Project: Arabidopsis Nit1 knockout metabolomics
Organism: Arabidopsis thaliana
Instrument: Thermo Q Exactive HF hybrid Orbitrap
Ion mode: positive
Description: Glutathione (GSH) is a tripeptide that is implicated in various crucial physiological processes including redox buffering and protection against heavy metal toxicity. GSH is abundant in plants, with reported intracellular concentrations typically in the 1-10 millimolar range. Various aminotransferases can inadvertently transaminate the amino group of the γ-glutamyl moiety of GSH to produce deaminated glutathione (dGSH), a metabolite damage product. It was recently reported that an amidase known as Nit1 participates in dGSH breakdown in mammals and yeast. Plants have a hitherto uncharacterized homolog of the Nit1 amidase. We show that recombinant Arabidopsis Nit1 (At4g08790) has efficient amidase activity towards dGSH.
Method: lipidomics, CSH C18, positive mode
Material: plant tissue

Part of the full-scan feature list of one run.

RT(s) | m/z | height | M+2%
226 | 784.5126 | 1.4e6 | 11
226 | 722.5133 | 1.0e6 | -
226 | 714.5076 | 6.9e5 | -
226 | 785.5866 | 6.4e5 | -
226 | 757.5507 | 6.4e5 | -
227 | 383.3676 | 4.3e6 | 7
227 | 580.4579 | 4.0e6 | 7
227 | 585.4117 | 2.0e6 | -
227 | 408.7733 | 7.1e5 | -
227 | 820.5225 | 7.1e5 | 38
227 | 307.2272 | 5.7e5 | -
228 | 559.4365 | 3.3e6 | 8
228 | 766.5482 | 2.1e6 | 15
228 | 759.4450 | 7.3e5 | -
228 | 796.5503 | 6.3e5 | -
228 | 1147.8377 | 5.3e5 | -
228 | 559.4724 | 5.3e5 | -
229 | 715.4321 | 2.3e6 | 10
229 | 782.4979 | 2.1e6 | -
229 | 506.4213 | 7.6e5 | -
229 | 737.4148 | 5.3e5 | -
229 | 205.0862 | 5.2e6 | -
229 | 441.2978 | 1.3e6 | -
229 | 632.3954 | 7.0e5 | -
229 | 770.5337 | 6.7e5 | -
229 | 774.5052 | 4.5e6 | -
229 | 464.3738 | 2.2e6 | -
229 | 597.4134 | 1.2e6 | -
229 | 258.0979 | 5.1e5 | -
230 | 592.4577 | 2.2e6 | -
230 | 884.5562 | 1.9e6 | -
230 | 188.1274 | 1.4e6 | -
230 | 804.5400 | 1.4e6 | -
230 | 395.3676 | 1.3e6 | -
230 | 188.1328 | 8.4e5 | -
230 | 188.3781 | 5.9e5 | -
230 | 188.0550 | 5.3e5 | -
230 | 816.5769 | 1.3e6 | -
230 | 956.6309 | 1.0e6 | -
230 | 949.5301 | 6.9e5 | -
230 | 232.1458 | 5.1e5 | -
231 | 588.4713 | 2.0e6 | -
231 | 214.1021 | 1.1e6 | -
231 | 214.0802 | 8.8e5 | -
231 | 830.5545 | 8.0e5 | -
232 | 791.5405 | 5.2e6 | -
232 | 693.4497 | 2.7e6 | -
232 | 826.5963 | 9.8e5 | -
232 | 729.4922 | 4.9e6 | -
232 | 602.4761 | 4.1e6 | -
232 | 765.4279 | 3.1e6 | -
232 | 309.2425 | 2.7e6 | -
232 | 475.3419 | 2.1e6 | -
232 | 515.3735 | 2.0e6 | -
232 | 469.2799 | 2.0e6 | -
232 | 834.6122 | 1.9e6 | -
232 | 461.3261 | 1.8e6 | -
232 | 128.0620 | 1.8e6 | -
232 | 146.6109 | 1.8e6 | -
232 | 261.2213 | 1.8e6 | -
232 | 353.2686 | 1.7e6 | -
232 | 129.0697 | 8.9e5 | -
232 | 131.0855 | 8.5e5 | -
233 | 765.1452 | 1.3e6 | -
233 | 215.1796 | 9.8e5 | -
233 | 501.3581 | 9.5e5 | -
233 | 146.3599 | 5.4e6 | -
233 | 233.1901 | 4.4e6 | -
233 | 146.3636 | 3.8e6 | -
233 | 305.2112 | 2.2e6 | -
233 | 333.2423 | 2.2e6 | -
233 | 146.6143 | 1.3e6 | -
234 | 337.2742 | 2.6e6 | -
234 | 419.3157 | 4.0e6 | -
235 | 779.4567 | 5.4e6 | -
235 | 184.0735 | 3.2e6 | -
235 | 194.8876 | 5.2e6 | -
236 | 238.9079 | 4.6e6 | -
236 | 775.5371 | 2.9e6 | -
236 | 757.5252 | 1.6e6 | -
236 | 153.3679 | 1.4e6 | -
236 | 153.3715 | 1.0e6 | -
237 | 710.4767 | 3.8e6 | -
237 | 304.2088 | 2.3e6 | -
237 | 826.5953 | 3.6e6 | -
237 | 420.3193 | 1.0e6 | -
237 | 937.5865 | 8.2e5 | -
238 | 411.7861 | 3.2e6 | -
238 | 392.7782 | 1.1e6 | -
238 | 983.6489 | 1.1e6 | -
238 | 413.8016 | 9.1e5 | -
238 | 159.0305 | 8.2e5 | -
238 | 822.5660 | 4.4e6 | 12
238 | 591.4988 | 1.9e6 | -
238 | 568.4264 | 1.0e6 | -
238 | 630.5092 | 9.9e5 | -
238 | 774.5638 | 6.4e5 | -
239 | 934.6415 | 4.8e6 | 27
239 | 752.5317 | 4.5e6 | 24
239 | 208.6313 | 1.3e6 | -
239 | 792.5255 | 1.3e6 | -
239 | 208.6376 | 8.3e5 | -
239 | 445.3681 | 6.7e5 | -
239 | 839.4953 | 6.4e5 | -
239 | 208.8821 | 6.3e5 | -
239 | 190.1247 | 4.4e6 | -
239 | 142.8654 | 3.4e6 | -
239 | 765.4718 | 3.2e6 | -
239 | 190.1303 | 2.9e6 | -
239 | 142.8690 | 2.3e6 | -
239 | 190.3754 | 1.9e6 | -
239 | 787.5232 | 1.4e6 | -
239 | 143.1162 | 1.4e6 | -
239 | 415.2246 | 1.3e6 | -
239 | 190.3810 | 1.3e6 | -
239 | 725.4738 | 1.1e6 | -
239 | 830.5932 | 1.1e6 | -
239 | 185.8682 | 1.0e6 | -
239 | 311.2587 | 9.0e5 | -
239 | 465.2614 | 8.7e5 | -
239 | 143.1197 | 8.3e5 | -
239 | 185.8735 | 6.8e5 | -
239 | 447.2510 | 6.6e5 | -
239 | 507.2726 | 6.2e5 | -
239 | 716.5245 | 5.6e5 | -
241 | 789.5484 | 4.3e6 | -
241 | 608.5250 | 5.9e5 | -
241 | 790.5478 | 4.9e6 | -
241 | 860.5568 | 4.7e6 | 26
241 | 366.3733 | 2.7e6 | -
241 | 433.3318 | 1.2e6 | -
241 | 714.5154 | 1.2e6 | -
241 | 429.3730 | 1.1e6 | -
241 | 367.3767 | 1.1e6 | -
241 | 341.3053 | 1.1e6 | -
241 | 808.5498 | 1.0e6 | -
241 | 537.4154 | 9.2e5 | -
241 | 212.6324 | 6.8e5 | -
241 | 143.3695 | 5.1e5 | -
241 | 764.0180 | 1.8e6 | -
241 | 184.1197 | 8.2e5 | -
241 | 788.5879 | 5.3e5 | -
241 | 184.1247 | 5.2e5 | -
242 | 392.7783 | 4.5e6 | -
242 | 772.5490 | 2.2e6 | -
243 | 876.5610 | 4.7e6 | 20
243 | 599.5040 | 4.3e6 | 11
243 | 942.6152 | 2.6e6 | 20
243 | 859.5347 | 1.8e6 | -
243 | 750.5071 | 1.4e6 | -
243 | 816.5394 | 6.6e5 | -
243 | 802.5965 | 1.8e6 | -
243 | 392.2880 | 1.7e6 | -
243 | 855.5003 | 1.6e6 | -
243 | 390.7627 | 7.8e5 | -
243 | 824.5423 | 7.0e5 | -
243 | 947.5719 | 6.4e5 | -
243 | 281.1653 | 5.6e5 | -
243 | 907.5222 | 5.1e5 | -
243 | 780.5168 | 7.7e5 | -
243 | 200.0740 | 6.7e5 | -
243 | 338.3421 | 6.6e5 | -
244 | 904.6005 | 5.3e6 | 18
244 | 599.4681 | 1.4e6 | -
244 | 818.5309 | 8.7e5 | -
244 | 540.2348 | 7.2e5 | -
244 | 820.5498 | 3.9e6 | -
244 | 806.5814 | 1.4e6 | -
244 | 410.7785 | 1.1e6 | -
244 | 535.4113 | 1.1e6 | -
244 | 563.4421 | 1.0e6 | -
244 | 622.4452 | 9.8e5 | -
244 | 686.4773 | 9.1e5 | -
244 | 781.5559 | 6.1e5 | -
244 | 242.1210 | 5.3e5 | -
245 | 783.5029 | 4.7e6 | -
245 | 769.4870 | 4.3e6 | -
245 | 959.5713 | 1.8e6 | 28
245 | 478.3898 | 6.2e5 | -
245 | 159.0112 | 5.3e5 | -
245 | 695.4657 | 2.8e6 | 10
245 | 597.4884 | 2.3e6 | -
245 | 832.5705 | 1.0e6 | -
245 | 752.5322 | 9.9e5 | -
245 | 780.4823 | 8.3e5 | -
245 | 816.5765 | 7.8e5 | -
245 | 717.4477 | 2.7e6 | -
245 | 722.5344 | 1.5e6 | -
245 | 726.5074 | 7.6e5 | -
245 | 798.5643 | 7.5e5 | -
245 | 427.3937 | 6.5e5 | -
246 | 768.5634 | 4.1e6 | 14
246 | 561.4521 | 3.0e6 | -
246 | 800.5806 | 8.3e5 | -
246 | 838.5465 | 5.2e5 | -
247 | 806.5329 | 4.8e6 | -
247 | 403.7705 | 4.6e6 | -
247 | 785.5142 | 7.4e5 | -
247 | 561.4878 | 6.1e5 | -
247 | 739.4303 | 5.2e5 | -
247 | 236.1678 | 1.5e6 | -
247 | 718.4512 | 1.3e6 | -
247 | 366.2642 | 9.7e5 | -
248 | 205.0862 | 5.2e6 | -
248 | 324.2172 | 3.7e6 | -
248 | 792.5601 | 2.8e6 | -
248 | 776.5205 | 2.4e6 | -
248 | 724.4916 | 1.6e6 | -
248 | 795.5032 | 1.2e6 | 17
248 | 301.1410 | 1.1e6 | -
248 | 436.3426 | 9.6e5 | -
248 | 156.1133 | 8.7e5 | -
248 | 300.1449 | 8.1e5 | -
248 | 772.5498 | 6.7e5 | -
248 | 802.5951 | 6.7e5 | -
248 | 350.2546 | 5.7e5 | -
248 | 408.7732 | 5.2e5 | -
248 | 750.5050 | 1.1e6 | -
248 | 228.1051 | 5.7e5 | -
248 | 182.1275 | 5.2e5 | -
248 | 233.1123 | 5.2e5 | -
249 | 776.2327 | 2.4e6 | 58
249 | 909.5548 | 1.9e6 | 15
249 | 214.0776 | 1.2e6 | -
249 | 214.1020 | 1.0e6 | -
249 | 236.0741 | 7.5e5 | -
249 | 968.6312 | 6.7e5 | -
249 | 521.4568 | 6.7e5 | -
249 | 893.5897 | 6.3e5 | -
249 | 219.0477 | 5.6e5 | -
250 | 767.4854 | 4.3e6 | -
250 | 904.5993 | 3.2e6 | 13
250 | 790.5593 | 2.7e6 | -
250 | 806.5567 | 9.0e5 | -
250 | 748.5415 | 5.6e5 | -
250 | 188.6313 | 2.0e6 | -
250 | 188.6367 | 1.3e6 | -
250 | 812.5796 | 1.0e6 | -
250 | 554.4941 | 8.8e5 | -
250 | 188.8821 | 8.5e5 | -
250 | 698.4727 | 8.2e5 | -
250 | 551.4246 | 6.8e5 | -
250 | 188.8874 | 5.5e5 | -
251 | 670.4692 | 5.0e6 | -
251 | 686.4757 | 3.7e6 | -
251 | 765.5046 | 9.4e5 | -
251 | 435.3600 | 9.2e5 | -
251 | 190.6288 | 7.4e5 | -
251 | 143.3693 | 7.1e5 | -
251 | 447.3472 | 7.1e5 | -
251 | 836.5804 | 5.9e5 | -
251 | 545.4718 | 5.8e5 | -
251 | 450.4308 | 5.4e5 | -
251 | 849.5857 | 5.3e5 | -
251 | 247.1668 | 5.2e5 | -
251 | 793.5592 | 5.1e6 | -
251 | 810.5385 | 2.9e6 | -
251 | 787.4765 | 1.5e6 | -
251 | 822.5659 | 6.7e5 | -
252 | 749.5195 | 4.1e6 | 16
252 | 788.5451 | 1.6e6 | -
252 | 772.5462 | 7.8e5 | -
252 | 716.5232 | 6.5e5 | -
252 | 599.5050 | 1.4e6 | -
252 | 340.3578 | 1.1e6 | -
252 | 146.8676 | 8.2e5 | -
252 | 837.6254 | 7.0e5 | -
252 | 191.8839 | 5.0e6 | -
252 | 337.2739 | 4.9e6 | -
252 | 307.2271 | 4.1e6 | -
252 | 191.8895 | 3.1e6 | -
252 | 731.5105 | 1.6e6 | -
252 | 146.8640 | 1.4e6 | -
252 | 604.4925 | 1.1e6 | -
252 | 366.3733 | 1.0e6 | -
252 | 233.1901 | 7.2e5 | -
252 | 183.1376 | 7.1e5 | -
252 | 538.3683 | 6.2e5 | -
252 | 477.3582 | 5.5e5 | -
253 | 547.4726 | 2.5e6 | -
253 | 808.5580 | 1.6e6 | -
253 | 736.5141 | 2.2e6 | -
254 | 232.1199 | 1.2e6 | -
254 | 217.0889 | 9.8e5 | -
254 | 184.0735 | 3.5e6 | -
254 | 792.3974 | 1.7e6 | -
254 | 768.9748 | 1.5e6 | -
254 | 457.3894 | 1.4e6 | -
254 | 125.0000 | 1.0e6 | -
255 | 257.2113 | 3.9e6 | -
255 | 439.3787 | 2.5e6 | -
255 | 239.1534 | 2.2e6 | -
255 | 239.4044 | 1.2e6 | -
256 | 961.5874 | 5.1e6 | -
256 | 686.4770 | 3.9e6 | -
256 | 239.4113 | 5.0e5 | -
256 | 215.0881 | 7.7e5 | -
257 | 451.3575 | 4.2e6 | -
257 | 926.5327 | 8.1e5 | -
257 | 567.4986 | 7.6e5 | -
257 | 153.3677 | 3.4e6 | -
257 | 337.2742 | 3.1e6 | -
257 | 333.2426 | 3.0e6 | -
257 | 862.6414 | 2.4e6 | -
257 | 153.3717 | 2.4e6 | -
257 | 630.5089 | 2.2e6 | -
257 | 153.6187 | 1.5e6 | -
257 | 503.3736 | 1.4e6 | -
257 | 497.3106 | 1.4e6 | -
257 | 818.5805 | 1.3e6 | -
257 | 846.5884 | 1.3e6 | -
257 | 153.6222 | 1.0e6 | -
257 | 543.4055 | 6.8e5 | -
258 | 819.5722 | 3.0e6 | -
258 | 757.5244 | 3.0e6 | -
258 | 792.1530 | 1.6e6 | -
258 | 304.2137 | 1.6e6 | -
258 | 261.2214 | 1.5e6 | -
258 | 489.3575 | 1.1e6 | -
259 | 353.2687 | 1.3e6 | -
259 | 863.6458 | 1.3e6 | -
259 | 907.5565 | 6.0e5 | -
260 | 190.6286 | 3.0e6 | -
260 | 767.4844 | 2.5e6 | -
260 | 143.3693 | 2.4e6 | -
260 | 822.6006 | 2.4e6 | -
260 | 190.6341 | 2.0e6 | -
260 | 143.3728 | 1.5e6 | -
260 | 190.8796 | 1.2e6 | -
260 | 311.2586 | 1.2e6 | -
260 | 143.6203 | 1.1e6 | -
260 | 465.2620 | 9.6e5 | -
260 | 190.8847 | 8.2e5 | -
260 | 186.3724 | 7.7e5 | -
260 | 143.6235 | 7.5e5 | -
260 | 185.6317 | 5.7e5 | -
260 | 918.6146 | 1.8e6 | -
260 | 416.3891 | 9.1e5 | -
261 | 789.5390 | 9.6e5 | -
261 | 832.6069 | 6.4e5 | -
261 | 601.4260 | 5.4e5 | -
261 | 686.4761 | 5.2e5 | -
261 | 213.1422 | 5.1e5 | -
261 | 556.4581 | 1.2e6 | -
261 | 447.3477 | 9.7e5 | -
261 | 800.5437 | 8.5e5 | -
261 | 143.8732 | 8.4e5 | -
261 | 569.4355 | 7.5e5 | -
261 | 756.5174 | 7.2e5 | -
261 | 213.1364 | 7.1e5 | -
261 | 143.8766 | 6.4e5 | -
261 | 710.4767 | 5.4e5 | -
261 | 857.5156 | 8.9e5 | -
261 | 201.6390 | 5.9e5 | -
262 | 184.6235 | 3.0e6 | -
262 | 597.4880 | 1.7e6 | -
262 | 862.5710 | 7.8e5 | -
262 | 641.5150 | 4.3e6 | -
262 | 184.6288 | 2.0e6 | -
262 | 774.5650 | 1.5e6 | -
262 | 184.8743 | 1.4e6 | -
262 | 184.8795 | 9.1e5 | -
263 | 816.5169 | 4.5e6 | 17
263 | 752.5226 | 2.9e6 | -
263 | 216.0952 | 9.4e5 | -
263 | 1010.6793 | 6.3e5 | -
263 | 716.5684 | 3.8e6 | 13
263 | 760.4873 | 1.5e6 | -
263 | 341.3054 | 2.0e6 | -
263 | 549.4884 | 8.2e5 | -
263 | 462.1472 | 7.7e5 | 18
263 | 702.5513 | 6.1e5 | -
264 | 411.7863 | 1.9e6 | -
264 | 944.6321 | 1.4e6 | 21
264 | 214.0998 | 8.1e5 | -
264 | 427.3785 | 5.6e5 | -
264 | 759.5028 | 6.8e5 | -
264 | 926.5353 | 6.1e5 | -
264 | 159.0112 | 6.0e5 | -
264 | 182.6314 | 5.3e5 | -
264 | 854.6267 | 5.3e5 | -
265 | 280.1627 | 5.2e6 | -
265 | 785.5184 | 2.4e6 | -
265 | 930.6160 | 2.0e6 | 18
265 | 935.5718 | 1.9e6 | 21
265 | 949.5879 | 1.2e6 | 19
265 | 906.6182 | 1.1e6 | -
265 | 808.5925 | 9.6e5 | -
265 | 702.5054 | 8.6e5 | -
265 | 771.5019 | 8.0e5 | -
265 | 601.4846 | 7.1e5 | -
265 | 769.4890 | 6.2e5 | -
265 | 671.4658 | 2.3e6 | 13
265 | 911.5719 | 1.4e6 | 19
265 | 187.0618 | 8.2e5 | -
265 | 206.0896 | 7.8e5 | -
265 | 905.5800 | 2.2e6 | 11
265 | 150.0269 | 2.0e6 | -
265 | 236.1679 | 1.6e6 | -
265 | 601.5193 | 1.3e6 | 8
